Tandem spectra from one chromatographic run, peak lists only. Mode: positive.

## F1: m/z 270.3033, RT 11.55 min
102.099 3
111.092 2
114.107 3
159.096 2
186.204 26
187.208 3
199.128 3
226.236 16
227.236 2
254.234 3
270.303 100

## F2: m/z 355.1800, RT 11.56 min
221.058 4
295.140 6
310.338 4
353.172 4
355.179 100

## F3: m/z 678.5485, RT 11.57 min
85.000 2
136.049 2
144.080 2
150.068 2
206.136 3
220.152 2
331.255 1
358.299 23
359.303 5
360.318 2
422.301 53
423.302 11
424.301 5
548.496 1
614.546 26
615.555 10
616.555 2
617.482 2
675.509 2
675.594 2
676.550 6
678.548 100

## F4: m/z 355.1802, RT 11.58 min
187.022 6
235.116 4
273.132 4
353.125 6
353.159 5
355.180 100

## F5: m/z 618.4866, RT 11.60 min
210.094 100
211.097 10
236.111 1
309.938 1
349.950 1
354.928 2
359.223 2
371.962 2
393.966 3
413.969 2
415.967 2
455.980 3
475.987 4
477.981 2
540.005 14
558.009 4
599.545 2
615.477 3
615.579 7
616.486 3
616.582 3
618.485 72

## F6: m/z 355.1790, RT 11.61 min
295.139 5
300.317 8
353.157 7
355.178 100

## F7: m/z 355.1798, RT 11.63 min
109.005 6
187.017 6
282.305 6
295.135 5
300.312 20
311.336 6
350.741 6
355.178 100

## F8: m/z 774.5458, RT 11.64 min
95.058 7
104.080 30
120.942 22
132.078 18
163.988 38
164.992 5
184.055 7
196.076 11
307.287 10
308.296 5
445.270 5
463.216 19
490.351 7
611.539 11
633.521 27
634.520 9
731.504 69
732.503 32
733.509 8
771.604 23
772.575 100
772.636 29

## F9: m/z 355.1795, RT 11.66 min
223.080 5
300.314 33
301.318 10
353.169 6
353.198 6
353.228 5
353.353 6
355.180 100

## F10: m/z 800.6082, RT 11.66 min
83.058 1
104.080 15
105.086 2
132.077 6
178.088 3
184.054 4
338.177 5
355.180 4
389.251 3
391.202 2
403.233 2
415.272 1
544.361 2
737.514 2
738.500 2
739.506 1
797.528 16
797.639 8
798.534 4
798.583 8
798.644 8
800.606 100

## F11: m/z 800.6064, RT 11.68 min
86.066 3
104.080 18
132.079 10
133.081 1
167.960 2
178.085 1
184.053 4
338.172 2
389.257 3
437.185 1
465.243 1
603.475 2
671.482 1
738.516 2
796.529 2
797.445 1
797.530 11
797.637 5
798.535 6
798.590 5
798.646 4
800.606 100

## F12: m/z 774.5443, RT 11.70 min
104.079 25
120.941 22
132.079 7
161.117 4
163.988 29
176.974 5
307.287 18
363.201 5
371.247 5
387.242 7
414.267 4
429.360 5
445.262 5
463.214 11
611.536 9
633.521 30
634.524 14
731.499 65
732.504 19
733.510 11
771.608 19
772.573 100

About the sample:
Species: Sarcophyton glaucum
Instrument: maXis
Method: C18 reverse phase, ESI positive, maXis
Genotype: clade D
Material: soft coral tissue, dried
Latitude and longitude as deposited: 7.83 N, 134.52 E
Extract: dichloromethane-methanol (1:1)
Data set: Sarcophyton coral samples from Palau
Tags: coral
